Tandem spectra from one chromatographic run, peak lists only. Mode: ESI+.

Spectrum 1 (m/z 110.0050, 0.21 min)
mz=82.009 int=63
mz=83.014 int=9
mz=86.989 int=100
mz=87.987 int=29
mz=88.016 int=9
mz=97.984 int=7
mz=100.019 int=80
mz=101.019 int=8
mz=104.997 int=40
mz=105.999 int=9
mz=107.022 int=10
mz=110.003 int=74

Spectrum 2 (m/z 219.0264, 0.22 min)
mz=90.970 int=18
mz=105.029 int=10
mz=128.066 int=8
mz=134.058 int=8
mz=134.953 int=10
mz=154.009 int=9
mz=156.004 int=10
mz=169.006 int=14
mz=186.013 int=9
mz=200.045 int=31
mz=201.159 int=9
mz=208.031 int=12
mz=209.051 int=27
mz=219.025 int=100

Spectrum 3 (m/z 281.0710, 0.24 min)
mz=127.033 int=11
mz=155.027 int=14
mz=157.041 int=11
mz=183.051 int=55
mz=186.079 int=20
mz=191.039 int=22
mz=192.056 int=100
mz=200.042 int=52
mz=203.036 int=11
mz=219.019 int=14
mz=262.089 int=14
mz=262.129 int=65
mz=263.129 int=14
mz=272.073 int=15

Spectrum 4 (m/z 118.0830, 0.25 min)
mz=83.044 int=3
mz=100.072 int=31
mz=101.056 int=54
mz=102.059 int=2
mz=118.083 int=100

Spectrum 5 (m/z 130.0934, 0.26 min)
mz=83.005 int=10
mz=84.038 int=17
mz=84.056 int=8
mz=84.076 int=16
mz=102.060 int=5
mz=112.082 int=81
mz=113.081 int=6
mz=130.092 int=100

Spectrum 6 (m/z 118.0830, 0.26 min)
mz=82.058 int=1
mz=83.043 int=7
mz=99.040 int=1
mz=100.043 int=1
mz=100.070 int=14
mz=101.019 int=1
mz=101.055 int=37
mz=101.078 int=2
mz=118.082 int=100

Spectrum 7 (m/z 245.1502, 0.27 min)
mz=81.064 int=6
mz=112.051 int=7
mz=130.051 int=4
mz=130.082 int=4
mz=146.055 int=5
mz=146.940 int=5
mz=175.000 int=5
mz=189.123 int=4
mz=191.067 int=4
mz=193.054 int=4
mz=209.047 int=8
mz=212.066 int=5
mz=226.135 int=5
mz=245.149 int=100

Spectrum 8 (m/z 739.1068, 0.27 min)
mz=114.060 int=4
mz=118.084 int=100
mz=119.089 int=18
mz=197.071 int=4
mz=200.028 int=5
mz=249.025 int=5
mz=365.111 int=6
mz=407.008 int=4
mz=418.942 int=4
mz=545.558 int=4
mz=545.999 int=4
mz=622.032 int=19
mz=622.086 int=6
mz=623.039 int=7

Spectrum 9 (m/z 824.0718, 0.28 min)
mz=201.038 int=9
mz=203.052 int=85
mz=322.945 int=6
mz=325.100 int=8
mz=365.110 int=7
mz=368.899 int=6
mz=399.058 int=6
mz=458.077 int=6
mz=622.052 int=6
mz=640.021 int=5
mz=644.013 int=100
mz=644.960 int=5
mz=645.021 int=15
mz=646.008 int=7

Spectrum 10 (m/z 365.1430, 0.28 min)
mz=146.963 int=53
mz=185.035 int=72
mz=203.028 int=72
mz=203.058 int=100
mz=204.049 int=64
mz=205.065 int=50
mz=215.026 int=61
mz=233.073 int=78
mz=239.889 int=64
mz=242.113 int=56
mz=260.956 int=58
mz=272.102 int=72
mz=277.023 int=69
mz=328.945 int=72

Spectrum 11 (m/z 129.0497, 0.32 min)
mz=82.063 int=2
mz=84.037 int=3
mz=88.978 int=3
mz=107.946 int=2
mz=112.088 int=3
mz=118.949 int=3
mz=129.050 int=100

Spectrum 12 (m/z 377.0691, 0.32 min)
mz=149.056 int=4
mz=173.041 int=5
mz=211.004 int=6
mz=221.078 int=5
mz=243.144 int=5
mz=274.016 int=5
mz=274.067 int=5
mz=287.091 int=4
mz=287.982 int=5
mz=308.994 int=4
mz=323.018 int=6
mz=359.055 int=12
mz=375.155 int=5
mz=377.070 int=100

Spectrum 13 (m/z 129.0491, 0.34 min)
mz=84.040 int=22
mz=91.021 int=6
mz=102.049 int=4
mz=105.072 int=6
mz=120.018 int=4
mz=129.049 int=100

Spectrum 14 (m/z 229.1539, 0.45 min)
mz=142.088 int=7
mz=151.104 int=6
mz=152.076 int=8
mz=154.029 int=8
mz=154.939 int=8
mz=163.937 int=9
mz=180.035 int=11
mz=181.951 int=8
mz=186.958 int=10
mz=211.091 int=7
mz=212.125 int=5
mz=229.152 int=100

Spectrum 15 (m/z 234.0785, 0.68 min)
mz=159.977 int=100
mz=195.059 int=95
mz=212.938 int=57
mz=222.942 int=49
mz=224.958 int=65
mz=228.963 int=68

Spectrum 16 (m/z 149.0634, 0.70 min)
mz=77.032 int=44
mz=105.028 int=100
mz=117.018 int=60
mz=131.997 int=58
mz=133.905 int=58

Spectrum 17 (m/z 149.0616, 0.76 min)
mz=105.028 int=100
mz=131.912 int=85

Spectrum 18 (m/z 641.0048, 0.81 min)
mz=147.173 int=73
mz=274.997 int=70
mz=291.097 int=52
mz=329.000 int=75
mz=331.205 int=58
mz=365.129 int=62
mz=390.976 int=58
mz=465.457 int=83
mz=503.869 int=70
mz=526.748 int=55
mz=549.639 int=60
mz=602.030 int=98
mz=609.201 int=55
mz=641.012 int=100

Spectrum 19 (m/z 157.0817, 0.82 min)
mz=106.988 int=17
mz=113.960 int=6
mz=116.974 int=5
mz=124.998 int=16
mz=133.979 int=17
mz=135.916 int=3
mz=139.034 int=3
mz=143.010 int=7
mz=153.979 int=6
mz=154.938 int=5
mz=157.082 int=100

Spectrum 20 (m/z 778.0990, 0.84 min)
mz=83.017 int=6
mz=155.077 int=9
mz=157.037 int=6
mz=157.083 int=100
mz=158.082 int=19
mz=499.939 int=6
mz=536.729 int=11
mz=539.468 int=8
mz=622.009 int=8
mz=627.954 int=11
mz=640.735 int=8
mz=644.011 int=10
mz=661.367 int=8
mz=749.629 int=6

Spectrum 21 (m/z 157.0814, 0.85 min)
mz=74.928 int=6
mz=105.028 int=6
mz=106.996 int=5
mz=124.999 int=9
mz=128.947 int=6
mz=145.040 int=6
mz=145.985 int=7
mz=146.960 int=13
mz=157.080 int=100

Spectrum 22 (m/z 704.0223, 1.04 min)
mz=343.979 int=6
mz=368.003 int=5
mz=449.796 int=6
mz=454.815 int=3
mz=537.309 int=5
mz=578.790 int=4
mz=586.201 int=4
mz=602.061 int=5
mz=614.741 int=5
mz=614.851 int=5
mz=621.896 int=5
mz=644.010 int=100
mz=644.097 int=4
mz=645.016 int=16

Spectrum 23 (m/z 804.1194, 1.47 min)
mz=183.096 int=100
mz=183.228 int=3
mz=184.101 int=14
mz=185.102 int=3
mz=290.922 int=2
mz=337.101 int=2
mz=365.134 int=2
mz=542.899 int=2
mz=609.836 int=2
mz=638.452 int=3
mz=644.005 int=13
mz=645.012 int=2
mz=743.839 int=2
mz=801.313 int=3

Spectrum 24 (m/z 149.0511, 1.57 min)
mz=105.030 int=100
mz=132.000 int=84
mz=134.097 int=42
mz=145.035 int=31
mz=146.021 int=29

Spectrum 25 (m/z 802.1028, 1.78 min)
mz=181.080 int=100
mz=182.086 int=8
mz=183.102 int=13
mz=269.920 int=7
mz=437.716 int=6
mz=581.514 int=5
mz=593.985 int=6
mz=610.283 int=8
mz=619.711 int=5
mz=641.206 int=10
mz=646.012 int=6
mz=656.375 int=8
mz=696.734 int=11
mz=756.089 int=9

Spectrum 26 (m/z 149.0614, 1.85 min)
mz=105.027 int=100
mz=105.067 int=22
mz=106.033 int=19
mz=124.990 int=22
mz=130.008 int=14
mz=132.004 int=30

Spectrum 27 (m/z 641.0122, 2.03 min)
mz=286.996 int=60
mz=327.130 int=60
mz=337.083 int=80
mz=352.872 int=53
mz=423.235 int=73
mz=471.090 int=77
mz=496.785 int=63
mz=518.002 int=70
mz=521.053 int=60
mz=532.751 int=63
mz=548.184 int=70
mz=591.990 int=80
mz=602.028 int=80
mz=622.059 int=100

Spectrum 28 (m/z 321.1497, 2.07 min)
mz=86.094 int=14
mz=194.055 int=10
mz=197.933 int=10
mz=211.050 int=9
mz=213.923 int=8
mz=257.916 int=8
mz=279.049 int=10
mz=286.034 int=8
mz=292.121 int=12
mz=303.073 int=16
mz=303.142 int=20
mz=304.143 int=28
mz=304.173 int=9
mz=321.152 int=100

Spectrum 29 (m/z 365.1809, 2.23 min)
mz=167.070 int=7
mz=182.070 int=8
mz=221.133 int=7
mz=243.099 int=23
mz=245.067 int=8
mz=300.912 int=6
mz=323.079 int=11
mz=332.171 int=8
mz=347.170 int=27
mz=348.177 int=6
mz=353.023 int=9
mz=363.178 int=9
mz=365.179 int=100

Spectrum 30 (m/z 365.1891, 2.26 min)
mz=202.904 int=51
mz=243.094 int=36
mz=265.076 int=41
mz=265.809 int=31
mz=291.041 int=39
mz=311.888 int=32
mz=344.988 int=54
mz=345.090 int=31
mz=347.175 int=100

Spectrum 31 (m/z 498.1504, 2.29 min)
mz=116.039 int=9
mz=133.047 int=9
mz=185.078 int=100
mz=209.083 int=10
mz=227.096 int=12
mz=281.098 int=15
mz=317.079 int=10
mz=317.125 int=7
mz=340.092 int=13
mz=347.132 int=9
mz=351.102 int=10
mz=453.134 int=15
mz=495.155 int=18
mz=498.147 int=61

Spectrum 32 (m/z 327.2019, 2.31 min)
mz=89.053 int=58
mz=133.084 int=77
mz=177.108 int=18
mz=197.019 int=9
mz=220.142 int=10
mz=223.049 int=16
mz=231.065 int=9
mz=260.048 int=10
mz=273.128 int=11
mz=283.175 int=19
mz=284.790 int=10
mz=317.699 int=11
mz=325.156 int=19
mz=327.206 int=100

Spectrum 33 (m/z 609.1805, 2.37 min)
mz=137.057 int=5
mz=145.043 int=6
mz=267.088 int=13
mz=337.111 int=7
mz=351.018 int=7
mz=365.150 int=10
mz=399.087 int=5
mz=403.074 int=5
mz=446.775 int=5
mz=453.016 int=6
mz=466.055 int=6
mz=519.173 int=5
mz=550.123 int=6
mz=609.176 int=100

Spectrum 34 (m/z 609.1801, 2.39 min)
mz=220.087 int=7
mz=249.120 int=10
mz=267.084 int=8
mz=330.097 int=8
mz=365.141 int=10
mz=371.140 int=9
mz=408.016 int=8
mz=450.116 int=8
mz=476.007 int=8
mz=491.031 int=8
mz=506.909 int=9
mz=593.119 int=8
mz=606.222 int=26
mz=609.179 int=100

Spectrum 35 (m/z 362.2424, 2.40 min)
mz=93.069 int=2
mz=120.077 int=1
mz=143.094 int=2
mz=167.067 int=2
mz=181.044 int=1
mz=205.120 int=2
mz=237.054 int=2
mz=243.093 int=2
mz=245.119 int=2
mz=267.982 int=2
mz=303.109 int=2
mz=311.094 int=1
mz=344.235 int=1
mz=362.243 int=100

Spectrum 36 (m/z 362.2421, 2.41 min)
mz=105.030 int=4
mz=160.068 int=5
mz=163.076 int=8
mz=181.051 int=4
mz=182.051 int=6
mz=191.021 int=4
mz=215.063 int=4
mz=235.063 int=3
mz=244.054 int=5
mz=289.119 int=4
mz=313.103 int=5
mz=328.149 int=6
mz=338.022 int=4
mz=362.243 int=100

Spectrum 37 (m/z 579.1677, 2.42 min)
mz=263.127 int=10
mz=267.122 int=8
mz=293.002 int=6
mz=294.020 int=8
mz=308.994 int=6
mz=309.142 int=7
mz=337.107 int=24
mz=363.021 int=6
mz=399.071 int=6
mz=414.063 int=12
mz=423.808 int=8
mz=470.677 int=6
mz=481.263 int=16
mz=579.170 int=100

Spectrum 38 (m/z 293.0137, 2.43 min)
mz=166.159 int=6
mz=185.056 int=7
mz=200.853 int=6
mz=225.039 int=7
mz=225.061 int=4
mz=225.169 int=5
mz=227.067 int=15
mz=233.077 int=9
mz=249.119 int=4
mz=268.914 int=5
mz=273.130 int=9
mz=289.986 int=5
mz=291.226 int=7
mz=293.016 int=100

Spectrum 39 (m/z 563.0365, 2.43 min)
mz=271.029 int=6
mz=293.016 int=100
mz=294.014 int=12
mz=295.018 int=14
mz=295.113 int=6
mz=299.009 int=9
mz=311.030 int=20
mz=337.108 int=7
mz=370.889 int=8
mz=377.057 int=6
mz=429.123 int=6
mz=446.427 int=5
mz=473.875 int=6
mz=524.996 int=6

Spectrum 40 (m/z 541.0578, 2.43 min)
mz=156.008 int=26
mz=181.049 int=19
mz=199.049 int=7
mz=243.050 int=7
mz=269.138 int=8
mz=271.032 int=100
mz=272.029 int=13
mz=273.034 int=14
mz=283.153 int=28
mz=326.998 int=8
mz=337.102 int=8
mz=408.984 int=7
mz=532.695 int=10
mz=539.266 int=9

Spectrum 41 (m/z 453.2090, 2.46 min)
mz=156.065 int=9
mz=187.081 int=9
mz=214.228 int=10
mz=228.095 int=12
mz=241.011 int=12
mz=251.041 int=11
mz=268.987 int=10
mz=275.078 int=10
mz=353.186 int=10
mz=390.426 int=12
mz=396.104 int=9
mz=451.214 int=100
mz=451.273 int=22
mz=453.208 int=56

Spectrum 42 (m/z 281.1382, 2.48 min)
mz=121.060 int=69
mz=121.079 int=94
mz=157.961 int=74
mz=163.043 int=83
mz=167.049 int=71
mz=199.945 int=69
mz=207.066 int=71
mz=223.098 int=94
mz=243.158 int=69
mz=260.030 int=83
mz=265.142 int=100
mz=265.792 int=86
mz=271.134 int=80
mz=279.161 int=80

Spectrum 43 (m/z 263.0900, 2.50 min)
mz=139.037 int=6
mz=157.013 int=7
mz=162.999 int=12
mz=163.115 int=6
mz=215.027 int=7
mz=227.170 int=7
mz=232.097 int=7
mz=241.109 int=8
mz=242.079 int=7
mz=246.905 int=6
mz=259.017 int=6
mz=263.089 int=100

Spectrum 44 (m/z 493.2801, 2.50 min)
mz=237.062 int=7
mz=263.141 int=8
mz=264.151 int=8
mz=265.087 int=10
mz=267.150 int=9
mz=280.124 int=8
mz=318.171 int=6
mz=402.053 int=6
mz=434.986 int=6
mz=455.129 int=7
mz=462.802 int=8
mz=469.941 int=11
mz=471.440 int=8
mz=493.282 int=100

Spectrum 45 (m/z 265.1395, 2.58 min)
mz=119.085 int=29
mz=145.065 int=24
mz=156.996 int=23
mz=176.137 int=25
mz=207.099 int=100
mz=207.126 int=29
mz=233.062 int=29
mz=237.905 int=29
mz=239.067 int=22
mz=241.052 int=26
mz=248.085 int=22
mz=249.127 int=29
mz=256.091 int=30
mz=263.097 int=29

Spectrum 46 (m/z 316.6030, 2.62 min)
mz=149.057 int=100
mz=150.065 int=8
mz=174.042 int=7
mz=178.035 int=7
mz=187.077 int=10
mz=189.007 int=7
mz=216.084 int=9
mz=230.066 int=12
mz=249.113 int=20
mz=260.075 int=8
mz=283.048 int=7
mz=296.091 int=9
mz=305.096 int=37
mz=307.088 int=8

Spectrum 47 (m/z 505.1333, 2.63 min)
mz=133.098 int=9
mz=151.072 int=9
mz=209.148 int=30
mz=265.141 int=14
mz=307.151 int=9
mz=365.079 int=12
mz=366.089 int=9
mz=369.760 int=9
mz=383.936 int=11
mz=389.176 int=9
mz=392.669 int=10
mz=466.055 int=8
mz=503.156 int=10
mz=505.128 int=100

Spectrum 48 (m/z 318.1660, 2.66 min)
mz=149.058 int=24
mz=150.062 int=23
mz=171.202 int=8
mz=218.091 int=5
mz=250.007 int=5
mz=258.081 int=6
mz=259.092 int=10
mz=289.099 int=6
mz=301.103 int=6
mz=305.098 int=6
mz=315.123 int=5
mz=316.160 int=16
mz=316.219 int=15
mz=318.166 int=100

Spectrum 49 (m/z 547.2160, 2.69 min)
mz=185.114 int=8
mz=205.043 int=7
mz=219.097 int=7
mz=284.030 int=7
mz=337.043 int=7
mz=337.109 int=20
mz=338.112 int=14
mz=360.108 int=10
mz=371.145 int=9
mz=383.044 int=10
mz=417.042 int=7
mz=438.070 int=9
mz=439.489 int=10
mz=547.213 int=100

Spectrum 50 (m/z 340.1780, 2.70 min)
mz=163.071 int=9
mz=177.105 int=5
mz=181.050 int=6
mz=196.073 int=6
mz=208.093 int=4
mz=221.031 int=5
mz=240.085 int=4
mz=267.155 int=6
mz=272.077 int=5
mz=279.146 int=7
mz=282.092 int=5
mz=338.032 int=5
mz=338.109 int=75
mz=340.179 int=100

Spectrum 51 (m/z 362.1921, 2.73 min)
mz=89.055 int=7
mz=109.056 int=3
mz=131.068 int=3
mz=152.051 int=4
mz=167.071 int=4
mz=170.942 int=3
mz=194.028 int=3
mz=214.056 int=3
mz=290.000 int=3
mz=296.063 int=3
mz=343.140 int=3
mz=360.187 int=3
mz=360.239 int=3
mz=362.192 int=100

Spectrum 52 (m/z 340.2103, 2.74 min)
mz=102.065 int=6
mz=115.044 int=6
mz=125.058 int=8
mz=133.081 int=17
mz=156.094 int=7
mz=161.058 int=8
mz=177.063 int=10
mz=228.064 int=10
mz=237.028 int=7
mz=267.153 int=9
mz=281.134 int=9
mz=338.057 int=11
mz=338.109 int=100
mz=338.161 int=8

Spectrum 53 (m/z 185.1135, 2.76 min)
mz=79.017 int=4
mz=101.944 int=7
mz=123.035 int=8
mz=141.959 int=7
mz=153.094 int=4
mz=162.999 int=5
mz=163.110 int=10
mz=166.044 int=9
mz=181.121 int=9
mz=181.938 int=6
mz=185.113 int=100

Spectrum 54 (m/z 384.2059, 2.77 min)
mz=89.055 int=3
mz=105.062 int=2
mz=166.082 int=4
mz=185.998 int=3
mz=200.096 int=3
mz=240.045 int=3
mz=257.049 int=3
mz=268.124 int=3
mz=277.224 int=3
mz=295.018 int=3
mz=337.098 int=3
mz=363.124 int=3
mz=373.104 int=3
mz=384.205 int=100

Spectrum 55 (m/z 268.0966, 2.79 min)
mz=107.048 int=17
mz=153.087 int=15
mz=157.066 int=16
mz=161.061 int=21
mz=178.046 int=22
mz=200.104 int=19
mz=204.074 int=19
mz=207.137 int=21
mz=217.078 int=23
mz=249.112 int=100
mz=249.151 int=42
mz=250.140 int=32
mz=251.074 int=21
mz=263.083 int=29

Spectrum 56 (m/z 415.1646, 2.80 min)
mz=149.058 int=6
mz=173.065 int=4
mz=210.048 int=5
mz=227.059 int=9
mz=232.133 int=4
mz=245.069 int=45
mz=263.076 int=27
mz=264.085 int=8
mz=266.077 int=4
mz=317.000 int=4
mz=392.193 int=5
mz=413.200 int=5
mz=413.290 int=6
mz=415.163 int=100

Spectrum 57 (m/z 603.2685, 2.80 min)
mz=209.045 int=3
mz=227.065 int=2
mz=245.068 int=12
mz=263.076 int=14
mz=367.102 int=2
mz=413.266 int=2
mz=415.164 int=100
mz=416.167 int=21
mz=417.171 int=4
mz=418.163 int=2
mz=433.164 int=4
mz=471.123 int=2
mz=572.101 int=2
mz=601.221 int=2

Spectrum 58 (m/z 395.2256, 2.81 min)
mz=89.054 int=59
mz=122.062 int=63
mz=133.070 int=43
mz=144.074 int=82
mz=149.028 int=51
mz=185.053 int=53
mz=211.098 int=82
mz=249.146 int=49
mz=263.077 int=63
mz=282.110 int=41
mz=377.176 int=44
mz=393.142 int=51
mz=393.214 int=100
mz=393.240 int=90

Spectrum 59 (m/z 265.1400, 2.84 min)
mz=133.092 int=4
mz=144.993 int=4
mz=187.108 int=3
mz=197.065 int=3
mz=198.985 int=4
mz=216.054 int=5
mz=223.064 int=4
mz=223.106 int=4
mz=239.086 int=4
mz=241.098 int=6
mz=246.159 int=5
mz=249.153 int=4
mz=254.929 int=4
mz=265.140 int=100

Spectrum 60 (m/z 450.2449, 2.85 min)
mz=133.084 int=3
mz=136.008 int=2
mz=136.064 int=2
mz=166.088 int=5
mz=232.128 int=7
mz=253.096 int=2
mz=254.137 int=5
mz=271.152 int=2
mz=383.908 int=4
mz=429.162 int=2
mz=436.230 int=3
mz=439.270 int=3
mz=447.244 int=3
mz=450.243 int=100

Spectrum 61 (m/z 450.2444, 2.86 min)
mz=104.039 int=4
mz=175.058 int=5
mz=189.077 int=5
mz=199.045 int=4
mz=210.120 int=4
mz=250.148 int=5
mz=268.176 int=4
mz=354.078 int=5
mz=390.052 int=6
mz=434.203 int=5
mz=437.728 int=6
mz=439.246 int=11
mz=445.482 int=5
mz=450.246 int=100

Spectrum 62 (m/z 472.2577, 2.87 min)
mz=133.083 int=3
mz=210.114 int=5
mz=222.134 int=3
mz=245.071 int=2
mz=265.137 int=3
mz=279.096 int=2
mz=283.150 int=4
mz=298.002 int=3
mz=439.260 int=2
mz=461.276 int=4
mz=464.934 int=2
mz=469.254 int=7
mz=469.743 int=5
mz=472.256 int=100

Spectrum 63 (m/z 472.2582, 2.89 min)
mz=87.039 int=9
mz=89.054 int=30
mz=133.084 int=25
mz=146.092 int=11
mz=177.111 int=11
mz=178.115 int=9
mz=199.126 int=10
mz=221.134 int=18
mz=243.151 int=8
mz=265.164 int=6
mz=349.185 int=6
mz=388.178 int=7
mz=469.750 int=18
mz=472.257 int=100

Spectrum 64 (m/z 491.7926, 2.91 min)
mz=89.055 int=42
mz=133.083 int=53
mz=144.076 int=100
mz=157.113 int=40
mz=177.110 int=84
mz=226.148 int=47
mz=232.120 int=47
mz=233.078 int=47
mz=254.143 int=95
mz=266.183 int=50
mz=290.081 int=53
mz=337.837 int=47
mz=489.142 int=48
mz=489.250 int=63

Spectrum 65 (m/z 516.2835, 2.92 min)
mz=89.057 int=3
mz=133.082 int=4
mz=166.089 int=7
mz=188.113 int=3
mz=221.138 int=3
mz=233.076 int=6
mz=254.141 int=3
mz=276.151 int=3
mz=494.949 int=3
mz=505.297 int=2
mz=513.273 int=6
mz=513.776 int=3
mz=514.273 int=2
mz=516.284 int=100

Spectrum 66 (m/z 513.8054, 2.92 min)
mz=188.107 int=14
mz=221.111 int=14
mz=233.079 int=100
mz=276.157 int=10
mz=283.025 int=33
mz=300.992 int=45
mz=303.120 int=13
mz=305.113 int=12
mz=383.995 int=12
mz=406.032 int=12
mz=475.107 int=12
mz=477.251 int=10
mz=505.297 int=16
mz=512.234 int=12

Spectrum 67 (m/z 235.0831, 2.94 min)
mz=233.078 int=100
mz=235.083 int=91

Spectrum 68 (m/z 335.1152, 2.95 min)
mz=105.029 int=3
mz=197.006 int=2
mz=207.053 int=1
mz=215.021 int=1
mz=225.060 int=2
mz=230.070 int=100
mz=231.071 int=6
mz=232.068 int=2
mz=249.043 int=2
mz=267.058 int=4
mz=285.063 int=3
mz=286.067 int=1
mz=313.062 int=2

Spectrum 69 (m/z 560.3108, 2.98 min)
mz=80.052 int=8
mz=89.054 int=30
mz=102.065 int=13
mz=133.083 int=32
mz=177.112 int=22
mz=199.122 int=9
mz=233.077 int=16
mz=239.143 int=7
mz=243.149 int=9
mz=337.107 int=8
mz=352.201 int=8
mz=465.523 int=8
mz=557.297 int=26
mz=560.309 int=100

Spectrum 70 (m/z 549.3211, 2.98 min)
mz=188.106 int=4
mz=199.129 int=8
mz=210.109 int=5
mz=231.087 int=2
mz=232.240 int=3
mz=233.081 int=20
mz=317.073 int=2
mz=337.107 int=100
mz=338.106 int=14
mz=375.998 int=2
mz=394.159 int=2
mz=434.419 int=2
mz=471.180 int=3
mz=489.136 int=2

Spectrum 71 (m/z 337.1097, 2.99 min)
mz=132.890 int=1
mz=162.985 int=1
mz=193.100 int=1
mz=207.065 int=1
mz=219.123 int=1
mz=255.108 int=1
mz=281.140 int=1
mz=294.174 int=1
mz=303.020 int=1
mz=308.918 int=1
mz=318.947 int=1
mz=330.082 int=1
mz=335.185 int=17
mz=337.105 int=100

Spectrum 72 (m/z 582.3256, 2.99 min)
mz=133.084 int=46
mz=155.096 int=18
mz=174.023 int=7
mz=177.114 int=9
mz=221.137 int=17
mz=338.079 int=8
mz=365.150 int=10
mz=409.187 int=8
mz=466.178 int=7
mz=578.693 int=8
mz=579.304 int=10
mz=579.840 int=8
mz=580.337 int=15
mz=582.327 int=100

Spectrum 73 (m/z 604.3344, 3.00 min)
mz=133.087 int=9
mz=144.073 int=6
mz=159.074 int=5
mz=188.106 int=7
mz=254.143 int=5
mz=255.124 int=5
mz=265.161 int=6
mz=329.101 int=5
mz=385.999 int=5
mz=402.131 int=6
mz=405.049 int=6
mz=593.347 int=12
mz=601.328 int=11
mz=604.334 int=100

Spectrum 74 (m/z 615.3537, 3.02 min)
mz=122.055 int=55
mz=133.084 int=76
mz=163.081 int=53
mz=188.103 int=100
mz=253.135 int=49
mz=254.138 int=67
mz=283.177 int=82
mz=303.087 int=51
mz=344.192 int=51
mz=572.250 int=51
mz=589.095 int=53
mz=592.243 int=51
mz=593.975 int=51
mz=612.231 int=53

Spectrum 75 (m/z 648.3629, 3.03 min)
mz=133.085 int=8
mz=298.164 int=7
mz=337.103 int=94
mz=384.961 int=8
mz=395.261 int=8
mz=478.070 int=8
mz=495.118 int=8
mz=499.177 int=9
mz=630.939 int=8
mz=645.024 int=9
mz=645.845 int=15
mz=646.389 int=22
mz=646.760 int=8
mz=648.355 int=100

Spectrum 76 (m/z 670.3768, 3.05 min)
mz=144.073 int=14
mz=162.101 int=10
mz=177.085 int=9
mz=178.059 int=11
mz=335.185 int=10
mz=434.745 int=10
mz=489.021 int=9
mz=489.267 int=11
mz=564.738 int=9
mz=607.633 int=10
mz=622.031 int=13
mz=659.881 int=17
mz=667.359 int=12
mz=670.373 int=100

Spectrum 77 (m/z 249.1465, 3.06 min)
mz=129.049 int=20
mz=201.030 int=7
mz=214.985 int=5
mz=220.109 int=11
mz=231.125 int=6
mz=233.968 int=7
mz=244.901 int=5
mz=249.147 int=100

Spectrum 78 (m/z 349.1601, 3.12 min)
mz=95.087 int=7
mz=164.066 int=8
mz=240.103 int=8
mz=259.174 int=10
mz=282.956 int=10
mz=287.128 int=13
mz=288.924 int=8
mz=310.910 int=9
mz=317.123 int=8
mz=328.050 int=12
mz=329.187 int=10
mz=338.976 int=10
mz=347.194 int=16
mz=349.164 int=100

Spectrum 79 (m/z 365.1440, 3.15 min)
mz=152.940 int=33
mz=177.093 int=29
mz=199.052 int=27
mz=201.057 int=33
mz=243.126 int=23
mz=274.009 int=28
mz=279.122 int=20
mz=285.071 int=22
mz=305.098 int=35
mz=307.153 int=24
mz=349.202 int=31
mz=359.843 int=27
mz=363.177 int=100
mz=363.307 int=30

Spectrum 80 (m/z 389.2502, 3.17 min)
mz=89.053 int=9
mz=158.997 int=7
mz=183.140 int=7
mz=191.020 int=7
mz=231.065 int=6
mz=234.079 int=7
mz=245.067 int=8
mz=263.180 int=8
mz=316.013 int=9
mz=339.049 int=8
mz=387.127 int=8
mz=387.237 int=12
mz=387.273 int=9
mz=389.252 int=100

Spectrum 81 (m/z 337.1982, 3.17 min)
mz=126.067 int=6
mz=154.881 int=7
mz=169.099 int=5
mz=192.878 int=6
mz=219.116 int=8
mz=240.139 int=5
mz=276.947 int=6
mz=284.095 int=6
mz=312.877 int=6
mz=313.076 int=6
mz=321.092 int=6
mz=335.184 int=28
mz=335.684 int=6
mz=337.201 int=100

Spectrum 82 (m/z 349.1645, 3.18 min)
mz=125.104 int=4
mz=127.037 int=3
mz=143.092 int=3
mz=193.127 int=3
mz=225.157 int=3
mz=241.081 int=4
mz=276.101 int=4
mz=291.115 int=3
mz=315.961 int=3
mz=324.031 int=3
mz=329.050 int=3
mz=347.156 int=4
mz=347.183 int=8
mz=349.162 int=100

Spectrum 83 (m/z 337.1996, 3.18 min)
mz=138.101 int=7
mz=148.121 int=7
mz=157.046 int=7
mz=212.954 int=9
mz=226.866 int=6
mz=252.961 int=9
mz=316.899 int=8
mz=322.176 int=7
mz=329.860 int=7
mz=334.686 int=7
mz=335.184 int=22
mz=335.212 int=13
mz=335.290 int=8
mz=337.196 int=100

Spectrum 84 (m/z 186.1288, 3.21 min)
mz=75.021 int=22
mz=90.042 int=10
mz=93.032 int=9
mz=105.932 int=10
mz=107.051 int=9
mz=127.091 int=18
mz=145.100 int=15
mz=161.968 int=8
mz=163.112 int=100
mz=169.045 int=11
mz=181.122 int=34
mz=181.178 int=8
mz=181.946 int=7
mz=186.130 int=9

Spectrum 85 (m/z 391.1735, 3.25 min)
mz=141.094 int=8
mz=149.060 int=10
mz=169.079 int=8
mz=192.134 int=8
mz=227.129 int=8
mz=231.121 int=15
mz=282.036 int=8
mz=338.417 int=8
mz=355.210 int=8
mz=373.219 int=24
mz=374.235 int=12
mz=389.160 int=12
mz=389.193 int=22
mz=391.173 int=100

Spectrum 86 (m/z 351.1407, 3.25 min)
mz=97.062 int=23
mz=125.055 int=14
mz=127.072 int=15
mz=147.007 int=14
mz=177.085 int=16
mz=205.159 int=14
mz=222.951 int=17
mz=247.981 int=19
mz=268.081 int=21
mz=306.171 int=14
mz=318.161 int=15
mz=336.996 int=21
mz=349.193 int=91
mz=351.140 int=100

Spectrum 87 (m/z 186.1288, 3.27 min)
mz=121.062 int=9
mz=127.084 int=12
mz=128.947 int=7
mz=145.102 int=24
mz=146.106 int=8
mz=162.000 int=10
mz=163.000 int=8
mz=163.041 int=7
mz=163.113 int=100
mz=164.117 int=9
mz=174.072 int=9
mz=181.124 int=40
mz=181.949 int=8
mz=186.130 int=33

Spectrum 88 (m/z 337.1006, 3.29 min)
mz=135.080 int=1
mz=156.984 int=1
mz=215.113 int=1
mz=219.050 int=1
mz=249.100 int=1
mz=254.009 int=1
mz=272.061 int=1
mz=278.076 int=1
mz=279.163 int=2
mz=282.131 int=1
mz=333.015 int=1
mz=335.182 int=14
mz=335.226 int=4
mz=337.103 int=100

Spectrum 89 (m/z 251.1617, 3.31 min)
mz=135.081 int=7
mz=152.149 int=6
mz=159.009 int=6
mz=164.943 int=7
mz=187.059 int=9
mz=192.070 int=7
mz=201.098 int=9
mz=231.073 int=8
mz=233.070 int=6
mz=233.158 int=6
mz=241.139 int=8
mz=247.086 int=9
mz=249.138 int=11
mz=251.161 int=100

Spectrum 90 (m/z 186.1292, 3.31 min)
mz=89.038 int=5
mz=127.094 int=14
mz=139.998 int=6
mz=141.956 int=5
mz=145.102 int=22
mz=161.091 int=6
mz=163.113 int=100
mz=164.111 int=4
mz=181.014 int=7
mz=181.123 int=20
mz=181.956 int=8
mz=183.131 int=5
mz=184.013 int=6
mz=186.132 int=16

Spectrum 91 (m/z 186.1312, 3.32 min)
mz=93.029 int=4
mz=127.089 int=17
mz=136.942 int=4
mz=145.103 int=13
mz=146.107 int=7
mz=163.112 int=100
mz=163.941 int=4
mz=164.073 int=4
mz=166.959 int=5
mz=177.092 int=5
mz=181.124 int=35
mz=181.952 int=4
mz=182.131 int=4
mz=186.133 int=20

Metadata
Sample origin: Homo sapiens
MS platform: maXis
Study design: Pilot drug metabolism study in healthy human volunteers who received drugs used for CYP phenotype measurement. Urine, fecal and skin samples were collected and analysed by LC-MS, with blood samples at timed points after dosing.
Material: feces
Clinical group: healthy
Study: DrugMetabolism
